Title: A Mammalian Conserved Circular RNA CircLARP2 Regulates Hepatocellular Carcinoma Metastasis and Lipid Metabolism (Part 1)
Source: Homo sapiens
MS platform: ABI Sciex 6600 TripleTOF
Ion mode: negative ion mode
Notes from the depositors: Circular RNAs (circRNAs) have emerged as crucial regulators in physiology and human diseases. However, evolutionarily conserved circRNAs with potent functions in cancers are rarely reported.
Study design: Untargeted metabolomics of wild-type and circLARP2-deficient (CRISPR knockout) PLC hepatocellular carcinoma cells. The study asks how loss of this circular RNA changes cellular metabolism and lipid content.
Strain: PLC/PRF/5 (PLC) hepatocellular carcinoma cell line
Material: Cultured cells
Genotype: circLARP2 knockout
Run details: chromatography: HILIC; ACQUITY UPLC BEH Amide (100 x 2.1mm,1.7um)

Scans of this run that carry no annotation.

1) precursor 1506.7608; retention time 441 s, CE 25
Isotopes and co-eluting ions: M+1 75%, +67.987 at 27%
strong (>30%): 255.328 290.089 649.511 690.721 777.338

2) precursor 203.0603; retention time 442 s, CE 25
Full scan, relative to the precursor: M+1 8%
strong (>30%): 161.013
medium (5-30%): 114.938 118.966 156.999 203.060
weak (<5%): 158.997

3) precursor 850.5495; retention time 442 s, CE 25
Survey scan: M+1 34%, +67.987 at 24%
strong (>30%): 171.103 201.113 214.228 253.218 281.249
medium (5-30%): 125.096 507.954

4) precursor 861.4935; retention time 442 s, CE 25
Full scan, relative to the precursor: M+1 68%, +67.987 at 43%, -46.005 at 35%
strong (>30%): 150.027 174.956 255.234 311.041 327.234 449.193 459.157 793.505
medium (5-30%): 98.046

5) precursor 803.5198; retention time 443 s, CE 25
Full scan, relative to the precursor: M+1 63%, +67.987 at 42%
strong (>30%): 112.985
medium (5-30%): 87.939 146.050 214.804 214.827 675.505

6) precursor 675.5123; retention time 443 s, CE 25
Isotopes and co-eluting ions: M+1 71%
strong (>30%): 168.043 675.510
medium (5-30%): 78.958
weak (<5%): 95.904 254.764

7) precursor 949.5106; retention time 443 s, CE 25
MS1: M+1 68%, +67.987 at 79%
strong (>30%): 152.995 881.520
medium (5-30%): 112.986 177.081 194.862 241.013 472.074

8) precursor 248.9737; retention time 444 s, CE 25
strong (>30%): 112.985 248.974
medium (5-30%): 180.912

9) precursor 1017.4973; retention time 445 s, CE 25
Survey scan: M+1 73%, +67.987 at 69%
strong (>30%): 241.015 881.514
medium (5-30%): 76.973 78.958 80.907 112.985 532.560 1007.481

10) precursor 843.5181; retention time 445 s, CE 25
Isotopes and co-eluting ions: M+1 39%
strong (>30%): 88.926 152.996 198.192 257.892 305.251 318.382 459.239 737.218 843.513

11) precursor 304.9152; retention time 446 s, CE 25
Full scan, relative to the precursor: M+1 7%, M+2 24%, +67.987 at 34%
strong (>30%): 174.956
medium (5-30%): 146.961

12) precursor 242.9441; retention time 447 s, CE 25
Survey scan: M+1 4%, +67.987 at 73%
strong (>30%): 174.956
medium (5-30%): 146.961

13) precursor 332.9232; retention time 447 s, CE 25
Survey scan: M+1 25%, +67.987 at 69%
strong (>30%): 112.985
medium (5-30%): 174.955 180.973 196.886 203.128 265.149 301.955

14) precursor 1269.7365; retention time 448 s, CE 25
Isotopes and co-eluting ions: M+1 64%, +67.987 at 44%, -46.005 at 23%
strong (>30%): 100.040 101.024 113.024 119.035 161.045 1223.732
medium (5-30%): 423.842 610.668 985.083

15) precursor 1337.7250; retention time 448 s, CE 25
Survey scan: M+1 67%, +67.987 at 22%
strong (>30%): 114.032 301.948 455.001 1050.380

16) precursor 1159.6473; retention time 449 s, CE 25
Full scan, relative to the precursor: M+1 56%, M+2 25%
strong (>30%): 1159.646
medium (5-30%): 112.985 174.956 175.807 217.965 222.010 360.363 600.509

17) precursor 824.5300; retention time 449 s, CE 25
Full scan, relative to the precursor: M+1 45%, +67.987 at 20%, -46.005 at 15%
strong (>30%): 125.097 171.102 201.113 255.233
medium (5-30%): 129.091 187.096 192.230 227.202 254.221 301.219 302.219 480.313 634.413 764.522

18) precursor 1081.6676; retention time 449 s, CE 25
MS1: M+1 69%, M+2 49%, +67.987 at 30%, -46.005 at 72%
strong (>30%): 101.024 214.222 1035.656
medium (5-30%): 112.985 170.105 321.725 335.374 1010.605

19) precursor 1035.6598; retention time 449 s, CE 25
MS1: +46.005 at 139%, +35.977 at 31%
strong (>30%): 89.024 101.024 161.045 832.588 1035.669
medium (5-30%): 113.025 119.034 146.965 155.202 179.056 245.864 262.095 304.105 486.411

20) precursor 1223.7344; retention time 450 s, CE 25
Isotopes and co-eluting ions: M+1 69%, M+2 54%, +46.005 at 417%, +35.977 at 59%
strong (>30%): 89.023 101.024 113.024 161.045
medium (5-30%): 100.039 119.034 143.035 179.057 217.160 220.082 221.067 336.915 606.722 1011.268

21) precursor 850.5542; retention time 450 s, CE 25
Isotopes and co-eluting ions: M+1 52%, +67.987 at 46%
strong (>30%): 153.989 157.129 171.101 253.217 255.234 286.860 322.662 343.232 577.186

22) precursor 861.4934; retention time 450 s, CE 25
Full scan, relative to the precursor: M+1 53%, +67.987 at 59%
strong (>30%): 255.233 793.511
medium (5-30%): 129.939 327.232

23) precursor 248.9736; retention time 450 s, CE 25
strong (>30%): 112.985 248.974
medium (5-30%): 180.910

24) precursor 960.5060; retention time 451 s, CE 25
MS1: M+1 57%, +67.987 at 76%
strong (>30%): 112.985
medium (5-30%): 111.959 217.970 298.175 475.421 482.072 517.799 928.866

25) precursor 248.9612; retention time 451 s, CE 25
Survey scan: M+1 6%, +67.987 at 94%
strong (>30%): 112.985
medium (5-30%): 180.912

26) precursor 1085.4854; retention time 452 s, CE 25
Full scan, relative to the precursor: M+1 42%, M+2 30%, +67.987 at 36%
strong (>30%): 881.519
medium (5-30%): 241.010 330.982 1078.420

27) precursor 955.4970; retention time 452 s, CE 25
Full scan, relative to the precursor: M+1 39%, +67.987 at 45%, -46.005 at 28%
strong (>30%): 281.250 327.235 819.520
medium (5-30%): 90.128 112.985 225.794 283.245 301.902 619.965

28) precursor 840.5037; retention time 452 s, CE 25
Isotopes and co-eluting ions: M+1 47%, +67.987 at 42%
strong (>30%): 78.979 112.984 170.089 301.999 375.699 382.715 818.673

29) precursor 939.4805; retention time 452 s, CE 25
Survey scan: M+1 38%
strong (>30%): 106.038 112.985 144.895 177.879 185.905 241.013 250.197 773.773 881.521

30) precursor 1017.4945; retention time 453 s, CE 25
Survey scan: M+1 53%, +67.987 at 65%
strong (>30%): 881.516
medium (5-30%): 148.064 241.014 328.999 414.373 528.445 906.058 942.883
